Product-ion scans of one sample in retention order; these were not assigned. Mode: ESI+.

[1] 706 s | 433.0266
433.0289 <409> 372.9918 <58> 372.9442 <82> 345.0562 <73> 314.9864 <132> 268.9987 <65>
263.0550 <79> 239.0882 <230> 239.0003 <1000> 238.0862 <159> 237.0858 <113> 217.0177 <131>
197.0400 <88> 196.0401 <97> 195.0376 <311> 186.9971 <49> 149.0213 <59> 116.9683 <65>

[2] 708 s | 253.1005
195.0367 <1000> 134.9788 <61> 116.9688 <745> 114.9532 <30> 59.0634 <402>

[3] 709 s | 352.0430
335.2778 <106> 335.2412 <57> 335.1883 <34> 311.0186 <73> 293.0332 <60> 293.0048 <679>
292.0164 <64> 279.0920 <31> 250.9906 <193> 233.9942 <32> 233.0064 <38> 232.9828 <1000>
232.9246 <32> 195.0354 <115> 148.8883 <223> 146.8732 <220> 100.1107 <47> 59.0630 <62>

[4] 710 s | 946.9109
946.9105 <800> 929.8825 <143> 675.6589 <87> 673.6441 <628> 647.6297 <1000> 645.6142 <55>
603.5309 <78> 577.5198 <107> 369.3506 <31>

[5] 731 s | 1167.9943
1167.9934 <835> 503.4190 <46> 445.3661 <376> 429.3717 <1000>

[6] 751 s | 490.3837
490.3875 <1000> 473.3481 <32> 473.2888 <48> 455.3310 <97> 432.1223 <25> 430.1282 <30>
429.9862 <20> 391.2899 <19> 296.1385 <109> 295.1338 <48> 238.0874 <385> 237.0835 <356>
217.0255 <25> 196.0389 <134> 195.0365 <250> 116.9688 <38> 100.1122 <344> 83.0881 <31>

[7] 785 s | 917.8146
917.8221 <1000> 882.5464 <13> 857.5022 <17> 857.4650 <7> 835.6506 <33> 832.5813 <36>
822.4783 <42> 649.5135 <6> 618.5489 <11> 613.8916 <22> 612.8949 <8> 195.0361 <7>
59.0624 <47>

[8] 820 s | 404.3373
404.3352 <394> 387.3248 <83> 387.2477 <33> 369.2997 <1000> 363.0770 <32> 343.9782 <31>
341.3090 <63> 283.9105 <33> 238.9991 <35> 59.0639 <82>

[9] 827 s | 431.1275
237.0827 <1000> 195.0357 <726> 134.9783 <33> 116.9678 <172>

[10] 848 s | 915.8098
915.8095 <1000> 855.4603 <8> 830.5957 <7> 721.5748 <52> 721.4861 <198> 253.0872 <38>
59.0632 <52>

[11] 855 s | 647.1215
453.0930 <1000> 411.0482 <182> 259.0651 <965> 217.0178 <509>

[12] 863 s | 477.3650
477.3688 <1000> 460.2836 <134> 442.3230 <63> 417.0544 <526> 416.9854 <140> 416.9518 <79>
372.9935 <100> 372.9349 <50> 356.9987 <154> 356.9152 <57> 345.0980 <52> 269.0303 <70>
259.0703 <76> 223.0275 <151> 217.0179 <184> 201.0456 <49> 195.0351 <225> 59.0629 <320>

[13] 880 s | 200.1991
200.2012 <518> 159.0317 <78> 158.9974 <73> 140.0023 <151> 114.0919 <57> 98.9761 <1000>
71.9535 <47> 54.9885 <58>

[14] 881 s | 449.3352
406.9598 <86> 387.0848 <157> 373.0571 <94> 368.3322 <74> 361.0334 <87> 344.9890 <109>
318.9937 <69> 311.0127 <68> 293.0038 <107> 272.9779 <85> 255.0900 <82> 239.0060 <79>
232.9806 <67> 197.0370 <80> 196.0390 <72> 195.0379 <227> 116.9689 <69> 59.0629 <1000>

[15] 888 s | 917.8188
917.8215 <1000> 832.6080 <12> 832.5850 <37> 822.4873 <12> 813.8303 <9> 750.4543 <16>
723.4999 <16> 612.8715 <8> 195.0336 <5> 59.0631 <55>

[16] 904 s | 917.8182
917.8251 <1000> 857.8055 <10> 852.5125 <6> 832.5886 <13> 822.4615 <25> 723.4985 <12>
613.8932 <8> 612.8858 <11> 195.0372 <8> 59.0623 <55>

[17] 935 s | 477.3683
477.3623 <1000> 460.2732 <233> 442.3227 <178> 417.0560 <519> 417.0196 <86> 416.9809 <302>
416.9560 <141> 372.9892 <92> 372.9382 <143> 365.1133 <81> 357.0013 <200> 356.9117 <105>
314.9827 <103> 259.0655 <98> 223.0257 <111> 217.0161 <183> 195.0357 <255> 59.0630 <401>

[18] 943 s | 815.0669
815.0615 <509> 797.0584 <579> 621.0405 <884> 603.0269 <1000> 445.0201 <76> 427.0103 <600>
411.0439 <30> 324.9066 <41> 232.9900 <41> 184.0719 <32>

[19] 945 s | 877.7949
877.7983 <1000> 860.7884 <18> 817.9598 <13> 817.5381 <44> 758.6102 <13> 757.9825 <15>
659.7890 <12> 605.5599 <13> 604.5341 <214> 603.5361 <109> 580.5255 <22> 578.5210 <360>
577.5166 <187> 576.5196 <12> 576.4962 <13> 573.4848 <11> 365.1086 <12> 59.0629 <15>

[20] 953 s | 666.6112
666.6212 <387> 369.3503 <1000>

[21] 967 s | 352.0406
352.0385 <137> 335.2909 <31> 335.2235 <33> 311.0290 <31> 311.0181 <41> 293.0046 <691>
292.0175 <64> 291.9748 <35> 250.9941 <200> 237.0818 <39> 232.9832 <1000> 232.9208 <69>
195.0357 <41> 148.8887 <242> 146.8730 <217>

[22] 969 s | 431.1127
431.1131 <83> 237.0827 <1000> 195.0358 <746> 134.9787 <30> 116.9685 <181>

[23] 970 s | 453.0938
453.0938 <295> 259.0650 <1000> 217.0174 <317>

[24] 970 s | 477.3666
460.2900 <415> 417.1584 <233> 417.0576 <1000> 416.9852 <628> 416.9504 <256> 373.0394 <374>
372.9840 <242> 356.9954 <366> 345.0998 <508> 314.9720 <566> 298.8821 <256> 283.2260 <326>
269.0324 <224> 259.0681 <220> 223.0235 <366> 217.0154 <436> 195.0344 <254> 59.0626 <919>

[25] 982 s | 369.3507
369.3517 <1000> 352.3193 <66> 327.0786 <82> 324.3223 <59> 309.0348 <66> 308.9799 <78>
308.9584 <109> 308.9297 <62> 262.9776 <55> 248.9614 <101> 236.9349 <68> 221.0043 <127>
195.0334 <100> 194.9254 <72> 175.1388 <57> 161.1332 <61> 135.1185 <54> 59.0627 <84>

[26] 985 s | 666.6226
666.6169 <494> 649.5432 <43> 606.9681 <37> 369.3511 <1000> 311.2974 <31>

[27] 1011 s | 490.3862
490.3916 <1000> 473.3318 <91> 455.3337 <168> 432.1087 <103> 429.9946 <128> 386.0539 <112>
325.9996 <174> 296.1354 <200> 295.1367 <93> 257.0312 <87> 256.9597 <115> 253.0959 <141>
238.0874 <686> 237.0816 <707> 196.0392 <256> 195.0372 <569> 116.9691 <91> 100.1140 <516>

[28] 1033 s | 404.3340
404.3399 <370> 387.3181 <97> 387.2991 <31> 387.2726 <40> 369.2993 <1000> 369.2624 <32>
343.9704 <125> 341.3012 <44> 318.9986 <41> 299.9257 <57> 285.9627 <37> 283.9211 <52>
240.0035 <35> 214.9577 <46> 59.0626 <86>

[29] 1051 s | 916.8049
916.8069 <1000> 913.7355 <11> 881.5753 <22> 856.9395 <16> 856.5254 <27> 851.4937 <11>
839.4678 <5> 821.4893 <32> 722.5156 <40> 722.4871 <25> 195.0354 <18> 59.0628 <37>

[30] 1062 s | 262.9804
262.9822 <1000> 203.1125 <238> 203.0780 <186> 203.0342 <78> 195.0343 <69> 180.9794 <96>
162.0073 <140> 161.0648 <82> 143.0552 <424> 143.0348 <112> 143.0202 <156> 142.9768 <104>
142.0349 <36> 104.9931 <587> 101.9509 <179> 101.0094 <291> 98.9765 <44> 82.9990 <169>

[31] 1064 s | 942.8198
942.8301 <1000> 925.6225 <53> 925.5916 <40> 883.3701 <32> 883.0283 <45> 882.9982 <81>
882.8536 <68> 882.6278 <32> 882.5859 <39> 882.5472 <75> 864.7900 <26> 846.7072 <25>
822.3911 <50> 802.8077 <56> 778.9193 <31> 778.8346 <61> 656.8130 <42> 59.0635 <47>

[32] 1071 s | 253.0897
253.0889 <117> 195.0358 <1000> 134.9786 <64> 116.9683 <752> 88.9375 <32> 59.0632 <437>

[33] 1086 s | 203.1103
188.1296 <54> 185.0863 <108> 167.0815 <114> 161.0805 <50> 161.0626 <97> 155.0814 <83>
143.0562 <701> 143.0220 <312> 125.0737 <39> 119.0143 <64> 112.0146 <59> 111.0018 <110>
109.0795 <74> 101.9713 <80> 101.0088 <1000> 96.0686 <97> 83.9994 <54> 82.9988 <1000>

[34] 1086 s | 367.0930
367.0880 <716> 340.0865 <70> 309.0384 <1000> 306.9424 <76> 280.0927 <34> 263.0237 <163>
256.9644 <56> 217.0648 <45> 202.9697 <37> 59.0628 <522>

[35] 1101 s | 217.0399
174.9422 <36> 158.0128 <442> 157.0170 <282> 155.0694 <40> 114.9179 <76> 98.9759 <1000>
71.9537 <36> 54.9891 <64>

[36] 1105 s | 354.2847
354.2816 <1000> 319.2602 <157> 310.9931 <155> 294.0104 <647> 292.9984 <154> 291.2663 <133>
271.9454 <80> 251.9931 <135> 250.9947 <309> 234.8785 <78> 233.9869 <462> 232.9847 <391>
195.0355 <95> 175.1314 <300> 148.8882 <167> 146.8737 <396> 103.0759 <537> 87.0438 <111>

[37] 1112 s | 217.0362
174.9509 <34> 158.0115 <467> 157.0186 <256> 155.0724 <39> 118.0856 <30> 114.9188 <59>
98.9758 <1000> 97.9918 <31> 71.9542 <42> 54.9888 <53>

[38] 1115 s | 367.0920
367.0930 <687> 340.0837 <90> 330.8791 <31> 309.0405 <1000> 263.0099 <32> 195.0323 <42>
180.9685 <30> 59.0630 <731>

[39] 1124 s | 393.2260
376.2593 <220> 374.9391 <1000> 332.9929 <94> 332.9282 <198> 332.8642 <94> 290.9629 <159>
272.9574 <273> 272.9413 <171> 272.9058 <137> 271.9474 <102> 256.9651 <281> 234.8924 <206>
232.9835 <181> 216.9473 <441> 194.9113 <87> 167.0341 <214> 149.0235 <990> 115.0746 <94>

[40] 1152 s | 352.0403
352.0392 <161> 335.2804 <33> 311.0172 <148> 293.0034 <617> 292.0229 <44> 250.9917 <225>
232.9821 <1000> 148.8885 <246> 146.8723 <188>

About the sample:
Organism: Homo sapiens
Run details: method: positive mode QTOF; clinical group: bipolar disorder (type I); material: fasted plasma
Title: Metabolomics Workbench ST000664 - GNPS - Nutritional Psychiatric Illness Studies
